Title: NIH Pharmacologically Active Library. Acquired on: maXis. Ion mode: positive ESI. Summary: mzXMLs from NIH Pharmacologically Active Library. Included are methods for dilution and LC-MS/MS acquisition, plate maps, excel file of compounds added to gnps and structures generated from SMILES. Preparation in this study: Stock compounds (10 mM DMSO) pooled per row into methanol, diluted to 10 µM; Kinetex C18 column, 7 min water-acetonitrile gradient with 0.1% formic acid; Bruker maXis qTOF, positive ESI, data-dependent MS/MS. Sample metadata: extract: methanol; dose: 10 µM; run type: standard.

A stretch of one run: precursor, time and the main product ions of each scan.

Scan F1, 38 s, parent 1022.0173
HIGH (over 40%) | 943.9755
MID (10 to 40%) | 739.9214	785.6193	795.0701	796.6985	808.8854	863.6216	944.9849

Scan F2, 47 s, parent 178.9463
HIGH (over 40%) | 101.0026	113.9649	134.9775	136.1060	140.9457

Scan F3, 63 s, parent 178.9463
HIGH (over 40%) | 101.0028
MID (10 to 40%) | 101.0516	117.9794	134.9428

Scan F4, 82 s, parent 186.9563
HIGH (over 40%) | 100.9575	115.0531	126.9693	128.9597	140.9597	142.0654	161.9111

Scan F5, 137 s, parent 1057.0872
HIGH (over 40%) | 107.9626	136.0694	313.1843	782.3207	943.9803	944.7777
MID (10 to 40%) | 617.6345	699.7888	762.8912	944.9551	945.0102	949.3533	955.5883	981.5736

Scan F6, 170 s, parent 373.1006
HIGH (over 40%) | 246.0780	281.0450	284.0570
MID (10 to 40%) | 136.0689	143.8170	148.0366	255.9368	263.0320	282.0513	283.0347	283.8787	286.9324	300.0183	354.8856

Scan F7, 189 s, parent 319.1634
HIGH (over 40%) | 135.0801	148.0478	178.0976	246.9572	274.9526	289.9751	305.0089
MID (10 to 40%) | 102.8644	105.0325	145.0274	172.0333	198.0781	200.0635	230.0814

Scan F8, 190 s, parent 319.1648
HIGH (over 40%) | 120.0576	135.0783	163.0752	178.0981	246.9591	274.9587	276.9729	289.9766
MID (10 to 40%) | 105.0672	136.0736	148.0496	165.9762	181.0535	277.0037

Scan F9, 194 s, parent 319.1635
HIGH (over 40%) | 105.0699	135.0792	163.0727	178.0955	246.9582	274.9556	289.9750
MID (10 to 40%) | 148.0506	149.0570	177.0982	231.9436	248.9736	276.9729	305.0013

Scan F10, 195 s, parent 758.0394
HIGH (over 40%) | 320.0280	344.9934	366.9110	368.9264	370.9206	383.9485	401.9617	403.9563	435.0150	437.0081
MID (10 to 40%) | 220.0934	316.9930	363.9721	382.9412

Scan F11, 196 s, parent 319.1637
HIGH (over 40%) | 135.0799	148.0488	163.0723	178.0974	246.9612	274.9521	276.9721	289.9780
MID (10 to 40%) | 91.0558	147.0795	147.9350	149.0606	262.9547	305.0043

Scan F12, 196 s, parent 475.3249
HIGH (over 40%) | 216.9129	475.3277
MID (10 to 40%) | 129.9858	233.9347	244.0763	258.9325	280.0392	290.8094	299.0848	314.8564	319.0804	330.2624	369.0935	406.7116
